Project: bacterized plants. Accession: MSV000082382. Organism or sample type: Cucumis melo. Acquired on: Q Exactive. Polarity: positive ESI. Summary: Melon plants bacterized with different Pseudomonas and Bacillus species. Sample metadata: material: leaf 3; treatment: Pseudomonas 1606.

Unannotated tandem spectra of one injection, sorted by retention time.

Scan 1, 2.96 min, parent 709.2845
627.243 : 4;
552.234 : 29;
538.215 : 4;
520.208 : 100;
492.211 : 7;
488.182 : 16;
367.129 : 44;
357.145 : 7;
355.129 : 19;
354.124 : 7;
343.129 : 3;
339.134 : 28;
339.097 : 5;
335.101 : 6;
327.134 : 4;
325.119 : 9;
318.122 : 4;
204.066 : 40;
172.039 : 6;
166.086 : 6;
138.091 : 4

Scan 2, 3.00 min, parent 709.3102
552.233 : 24;
520.209 : 100;
492.210 : 6;
488.182 : 9;
367.128 : 50;
355.129 : 11;
352.942 : 6;
339.135 : 31;
335.102 : 7;
303.128 : 5;
301.117 : 6;
260.968 : 6;
204.066 : 9;
93.856 : 5;
91.915 : 5;
91.910 : 7

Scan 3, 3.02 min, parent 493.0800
493.078 : 100;
417.071 : 28;
341.062 : 4;
272.983 : 17;
261.095 : 8;
255.017 : 31;
243.084 : 13;
196.974 : 10;
179.008 : 10;
163.039 : 2;
160.997 : 4;
117.096 : 2;
99.911 : 2;
91.914 : 3

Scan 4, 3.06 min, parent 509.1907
463.185 : 100;
349.154 : 56;
331.143 : 37;
237.029 : 14;
219.018 : 14;
201.007 : 2;
158.997 : 3;
143.002 : 3;
98.975 : 6

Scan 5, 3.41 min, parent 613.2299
613.229 : 85;
452.183 : 28;
434.174 : 7;
379.860 : 4;
317.113 : 82;
315.134 : 7;
313.120 : 3;
299.102 : 30;
297.124 : 7;
273.124 : 5;
271.108 : 13;
257.092 : 5;
256.098 : 4;
255.113 : 7;
243.112 : 6;
164.070 : 4;
162.055 : 100;
154.086 : 5;
136.076 : 22;
134.060 : 5;
94.065 : 4;
93.069 : 4

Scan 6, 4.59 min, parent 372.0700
327.008 : 8;
251.000 : 20;
174.992 : 37;
98.984 : 100

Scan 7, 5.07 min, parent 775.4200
775.423 : 100;
551.284 : 12;
521.214 : 3;
491.868 : 3;
486.408 : 4;
465.213 : 15;
184.073 : 4;
141.942 : 3;
130.095 : 3

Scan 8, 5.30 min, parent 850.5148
791.448 : 14;
667.456 : 41;
573.489 : 9;
185.076 : 3;
184.074 : 100;
146.982 : 3;
125.000 : 6;
86.097 : 22

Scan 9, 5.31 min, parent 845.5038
845.503 : 100;
551.283 : 17;
535.287 : 14;
299.291 : 3;
184.074 : 11;
180.204 : 3;
77.092 : 3

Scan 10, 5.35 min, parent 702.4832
573.488 : 14;
184.074 : 100;
125.000 : 7;
95.086 : 4;
86.097 : 11;
81.070 : 3

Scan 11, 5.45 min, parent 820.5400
761.397 : 4;
637.407 : 29;
361.199 : 2;
321.167 : 2;
184.073 : 100;
125.000 : 6;
86.097 : 21

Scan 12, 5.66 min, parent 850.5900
625.447 : 10;
365.234 : 12;
335.258 : 21;
291.195 : 29;
261.222 : 2;
185.077 : 4;
184.073 : 100;
176.071 : 2;
125.000 : 9;
121.101 : 2;
93.070 : 3;
91.910 : 3;
86.097 : 15

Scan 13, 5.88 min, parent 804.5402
804.533 : 6;
184.073 : 100;
125.000 : 11;
86.097 : 15

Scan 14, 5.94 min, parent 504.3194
487.297 : 33;
473.319 : 9;
431.234 : 47;
417.254 : 11;
375.172 : 100;
361.192 : 22;
319.109 : 47;
305.129 : 10;
297.953 : 2;
263.047 : 22;
249.069 : 2

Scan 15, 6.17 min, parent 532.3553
532.355 : 24;
487.295 : 25;
484.935 : 4;
431.235 : 42;
403.401 : 4;
375.172 : 100;
364.239 : 4;
356.310 : 4;
319.109 : 38;
263.047 : 22;
180.882 : 4;
93.032 : 4;
91.913 : 4

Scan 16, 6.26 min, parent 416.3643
416.365 : 79;
191.107 : 30;
177.091 : 6;
152.083 : 10;
151.075 : 100;
150.068 : 21;
122.073 : 2

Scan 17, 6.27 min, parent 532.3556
532.356 : 22;
508.317 : 5;
487.295 : 22;
431.234 : 28;
411.416 : 5;
375.172 : 100;
319.108 : 38;
263.046 : 8;
77.090 : 5

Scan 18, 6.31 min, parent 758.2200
503.106 : 3;
429.090 : 6;
415.036 : 11;
359.028 : 33;
355.070 : 10;
344.975 : 17;
342.997 : 3;
299.061 : 100;
285.009 : 10;
281.051 : 11;
239.095 : 24;
236.889 : 3;
227.022 : 4;
225.044 : 17;
221.085 : 9;
185.077 : 6;
184.074 : 39;
167.056 : 30;
149.045 : 18;
91.911 : 4;
91.057 : 30;
86.097 : 3

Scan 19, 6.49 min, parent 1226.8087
293.175 : 48;
259.172 : 3;
237.112 : 100;
219.175 : 20;
219.102 : 3;
209.117 : 27;
191.106 : 3;
181.050 : 11

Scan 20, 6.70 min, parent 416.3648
416.365 : 88;
205.123 : 3;
191.107 : 29;
178.095 : 2;
177.091 : 5;
164.083 : 5;
152.083 : 10;
151.076 : 100;
150.068 : 23;
123.081 : 3;
122.073 : 3

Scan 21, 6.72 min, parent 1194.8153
787.469 : 3;
731.409 : 4;
729.297 : 3;
675.355 : 3;
619.291 : 4;
563.226 : 13;
418.031 : 2;
264.770 : 2;
261.176 : 8;
260.173 : 59;
259.169 : 100;
249.871 : 2;
219.175 : 21;
204.109 : 7;
203.107 : 20;
163.112 : 4

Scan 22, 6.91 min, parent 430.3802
430.380 : 82;
205.123 : 12;
177.091 : 2;
166.095 : 6;
165.091 : 100;
164.083 : 41;
136.088 : 7

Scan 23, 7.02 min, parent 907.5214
652.769 : 4;
629.221 : 48;
628.218 : 24;
597.195 : 17;
569.204 : 100;
553.210 : 7;
541.207 : 18;
496.171 : 15;
495.167 : 15;
407.135 : 3;
261.879 : 4;
119.097 : 3;
91.912 : 3

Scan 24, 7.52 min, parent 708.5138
663.453 : 50;
607.390 : 59;
551.329 : 52;
495.266 : 100;
439.203 : 54;
383.141 : 23;
327.078 : 16;
241.141 : 4;
168.917 : 4

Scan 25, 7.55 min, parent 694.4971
663.457 : 23;
645.416 : 2;
619.122 : 2;
610.405 : 2;
607.391 : 40;
551.330 : 39;
495.266 : 100;
492.470 : 3;
439.203 : 53;
435.328 : 3;
383.142 : 40;
362.808 : 3;
327.078 : 16;
245.729 : 2;
150.926 : 2

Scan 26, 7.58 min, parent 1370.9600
798.653 : 6;
712.642 : 5;
663.454 : 97;
642.745 : 5;
607.390 : 60;
551.327 : 70;
495.266 : 100;
439.203 : 58;
383.141 : 25;
352.026 : 7;
338.718 : 5;
249.119 : 5;
91.910 : 7

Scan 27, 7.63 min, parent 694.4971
663.452 : 38;
607.388 : 47;
551.328 : 49;
495.267 : 100;
439.204 : 48;
383.141 : 28;
327.078 : 14;
169.911 : 3

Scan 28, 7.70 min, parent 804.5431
804.541 : 6;
745.476 : 3;
621.486 : 6;
184.073 : 100;
146.982 : 11;
125.000 : 5;
86.097 : 14

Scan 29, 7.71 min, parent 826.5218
826.510 : 6;
767.454 : 9;
758.473 : 4;
643.455 : 23;
331.263 : 2;
184.073 : 100;
125.000 : 8;
86.097 : 20
